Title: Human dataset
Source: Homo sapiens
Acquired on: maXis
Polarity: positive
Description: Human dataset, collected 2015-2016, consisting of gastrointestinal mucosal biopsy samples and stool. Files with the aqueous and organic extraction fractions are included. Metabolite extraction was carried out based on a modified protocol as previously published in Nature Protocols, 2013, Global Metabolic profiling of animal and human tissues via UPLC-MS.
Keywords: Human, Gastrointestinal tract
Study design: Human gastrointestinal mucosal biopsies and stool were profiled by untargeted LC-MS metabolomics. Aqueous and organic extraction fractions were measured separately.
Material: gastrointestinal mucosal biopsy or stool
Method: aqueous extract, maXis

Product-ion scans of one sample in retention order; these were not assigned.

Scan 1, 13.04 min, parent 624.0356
picco 622.032: 100
picco 558.018: 4
picco 540.007: 13
picco 477.991: 6

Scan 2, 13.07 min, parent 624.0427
picco 622.037: 100
picco 558.023: 5
picco 540.012: 11
picco 477.995: 5

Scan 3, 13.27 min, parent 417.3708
picco 417.372: 36
picco 374.457: 11
picco 339.261: 11
picco 233.153: 11
picco 218.879: 10
picco 197.077: 12
picco 191.211: 14
picco 190.964: 14
picco 184.905: 10
picco 177.088: 14
picco 174.999: 13
picco 174.056: 11
picco 167.035: 11
picco 149.057: 16
picco 149.024: 100
picco 139.999: 10
picco 128.964: 13
picco 108.045: 11

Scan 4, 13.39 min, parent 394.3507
picco 394.351: 100
picco 324.267: 1
picco 323.262: 4
picco 322.255: 8
picco 135.101: 2
picco 134.098: 15

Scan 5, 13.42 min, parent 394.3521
picco 394.352: 100
picco 323.263: 5
picco 322.256: 6
picco 135.101: 2
picco 134.099: 19

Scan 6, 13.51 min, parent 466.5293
picco 466.532: 100
picco 464.422: 12
picco 406.077: 8
picco 378.182: 9
picco 329.169: 15
picco 301.293: 11
picco 298.350: 11
picco 268.956: 10
picco 241.124: 11
picco 214.246: 12
picco 213.038: 9
picco 185.010: 8
picco 173.015: 9
picco 169.022: 9
picco 142.118: 8
picco 135.118: 9
picco 97.968: 9
picco 59.891: 9

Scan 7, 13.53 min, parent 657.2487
picco 657.251: 100
picco 561.154: 7
picco 487.293: 11
picco 363.293: 7
picco 336.891: 8
picco 327.231: 7
picco 321.236: 8
picco 303.164: 8
picco 284.822: 8
picco 279.172: 8
picco 262.891: 7
picco 252.094: 9
picco 242.845: 9
picco 217.083: 11
picco 190.898: 7
picco 184.882: 9
picco 180.869: 7
picco 162.914: 8

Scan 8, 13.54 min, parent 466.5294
picco 466.527: 100
picco 343.177: 9
picco 302.794: 9
picco 301.119: 9
picco 300.353: 9
picco 299.273: 9
picco 299.170: 9
picco 295.188: 9
picco 294.308: 13
picco 239.056: 12
picco 218.932: 10
picco 214.245: 14
picco 206.194: 10
picco 195.065: 9
picco 184.885: 10
picco 183.044: 9
picco 162.907: 14
picco 100.901: 16

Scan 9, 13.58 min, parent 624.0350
picco 622.032: 100
picco 540.008: 12
picco 477.990: 5

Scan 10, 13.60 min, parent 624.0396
picco 622.035: 100
picco 558.022: 5
picco 540.012: 14
picco 477.993: 6

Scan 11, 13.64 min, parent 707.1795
picco 707.178: 100
picco 451.158: 9
picco 431.096: 10
picco 373.234: 9
picco 368.817: 8
picco 362.023: 9
picco 357.070: 26
picco 355.070: 19
picco 313.704: 10
picco 285.011: 9
picco 284.824: 8
picco 283.060: 16
picco 226.041: 9
picco 223.066: 9
picco 206.122: 10
picco 193.939: 9
picco 152.876: 9
picco 151.048: 10

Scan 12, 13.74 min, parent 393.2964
picco 391.276: 38
picco 391.213: 34
picco 379.201: 64
picco 345.246: 41
picco 331.162: 39
picco 327.817: 35
picco 322.254: 95
picco 304.234: 41
picco 293.123: 39
picco 247.854: 42
picco 237.105: 42
picco 229.069: 40
picco 199.029: 43
picco 174.991: 35
picco 155.007: 36
picco 149.023: 82
picco 134.095: 100
picco 126.983: 34

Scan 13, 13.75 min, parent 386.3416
picco 386.340: 100
picco 344.098: 9
picco 343.317: 7
picco 341.173: 8
picco 338.341: 10
picco 327.231: 8
picco 322.123: 9
picco 321.104: 8
picco 309.940: 8
picco 254.162: 8
picco 191.186: 8
picco 134.019: 7
picco 128.107: 19
picco 123.120: 10
picco 121.103: 8
picco 115.967: 8
picco 109.067: 9
picco 101.961: 7

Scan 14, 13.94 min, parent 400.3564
picco 400.358: 100
picco 375.962: 13
picco 356.213: 7
picco 333.958: 8
picco 328.146: 7
picco 296.152: 10
picco 291.932: 8
picco 290.921: 8
picco 247.248: 7
picco 223.063: 8
picco 182.146: 7
picco 179.125: 7
picco 172.143: 12
picco 165.129: 8
picco 162.088: 8
picco 130.963: 8
picco 120.903: 7
picco 118.985: 8

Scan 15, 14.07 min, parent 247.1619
picco 232.853: 9
picco 221.147: 10
picco 210.123: 8
picco 206.133: 17
picco 205.978: 7
picco 201.120: 9
picco 193.868: 7
picco 190.032: 9
picco 179.073: 8
picco 165.113: 9
picco 162.908: 10
picco 148.084: 44
picco 145.107: 9
picco 136.089: 9
picco 125.087: 9
picco 124.083: 100
picco 118.965: 10
picco 107.059: 12

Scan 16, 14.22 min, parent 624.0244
picco 622.022: 100
picco 558.008: 4
picco 540.000: 13
picco 477.983: 6

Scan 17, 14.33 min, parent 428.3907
picco 428.392: 100
picco 413.370: 8
picco 408.840: 7
picco 406.925: 7
picco 388.082: 8
picco 385.174: 7
picco 327.235: 11
picco 273.212: 6
picco 261.113: 7
picco 256.072: 6
picco 244.174: 6
picco 218.008: 7
picco 214.069: 6
picco 201.061: 6
picco 190.902: 7
picco 185.890: 6
picco 158.965: 10
picco 121.102: 7

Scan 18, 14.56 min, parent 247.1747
picco 203.154: 8
picco 197.017: 11
picco 189.118: 17
picco 173.129: 10
picco 172.090: 7
picco 170.080: 9
picco 166.963: 7
picco 165.116: 9
picco 163.165: 9
picco 149.096: 10
picco 148.093: 16
picco 147.100: 10
picco 145.972: 7
picco 135.971: 7
picco 128.065: 9
picco 125.097: 9
picco 124.091: 100
picco 108.059: 9

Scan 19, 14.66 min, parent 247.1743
picco 206.184: 7
picco 191.972: 7
picco 191.149: 5
picco 187.986: 6
picco 176.080: 8
picco 165.101: 6
picco 164.107: 9
picco 161.977: 5
picco 149.097: 10
picco 148.091: 27
picco 135.088: 6
picco 125.873: 9
picco 124.091: 100
picco 123.078: 6
picco 119.071: 8
picco 115.971: 6
picco 107.065: 6

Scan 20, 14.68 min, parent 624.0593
picco 624.059: 5
picco 622.055: 100
picco 558.039: 6
picco 540.027: 19
picco 478.009: 6
picco 456.003: 4

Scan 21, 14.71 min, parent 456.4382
picco 456.437: 100
picco 454.442: 8
picco 454.367: 8
picco 399.184: 7
picco 343.243: 8
picco 323.225: 9
picco 313.117: 9
picco 275.139: 8
picco 255.071: 7
picco 241.145: 9
picco 226.981: 7
picco 218.923: 7
picco 203.076: 7
picco 188.084: 9
picco 176.083: 8
picco 162.056: 13
picco 158.970: 14
picco 105.076: 8

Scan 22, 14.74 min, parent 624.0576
picco 622.056: 100
picco 558.039: 7
picco 540.029: 13
picco 478.008: 8
picco 476.014: 5

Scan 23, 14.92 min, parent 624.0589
picco 622.058: 100
picco 558.043: 4
picco 540.031: 19
picco 478.012: 7
picco 476.018: 4
picco 456.007: 5
picco 393.988: 5

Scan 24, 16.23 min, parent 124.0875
picco 124.087: 100
picco 122.099: 5
picco 122.079: 7
picco 121.077: 6
picco 110.879: 6
picco 110.081: 6
picco 108.077: 5
picco 107.064: 15
picco 106.091: 6
picco 106.066: 9
picco 103.956: 4

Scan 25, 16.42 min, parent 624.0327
picco 622.029: 100
picco 558.016: 4
picco 540.005: 12
picco 477.988: 4

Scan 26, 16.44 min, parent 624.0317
picco 622.029: 100
picco 540.006: 12
picco 477.989: 4

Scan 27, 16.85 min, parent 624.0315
picco 622.029: 100
picco 540.004: 12
picco 477.988: 4

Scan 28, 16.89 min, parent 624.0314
picco 622.029: 100
picco 540.004: 11
picco 477.988: 4

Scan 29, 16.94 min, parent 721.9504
picco 712.944: 16
picco 701.956: 100
picco 683.940: 15
picco 681.947: 22
picco 677.959: 19
picco 669.577: 18
picco 649.318: 16
picco 622.021: 25
picco 602.028: 21
picco 539.684: 15
picco 432.912: 15
picco 413.979: 15
picco 347.816: 15
picco 337.810: 15
picco 248.898: 15
picco 246.858: 20
picco 166.071: 17
picco 146.062: 14

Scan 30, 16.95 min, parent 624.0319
picco 622.029: 100
picco 558.014: 4
picco 540.004: 13
picco 477.988: 5

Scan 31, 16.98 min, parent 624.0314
picco 622.029: 100
picco 540.004: 12
picco 477.988: 4
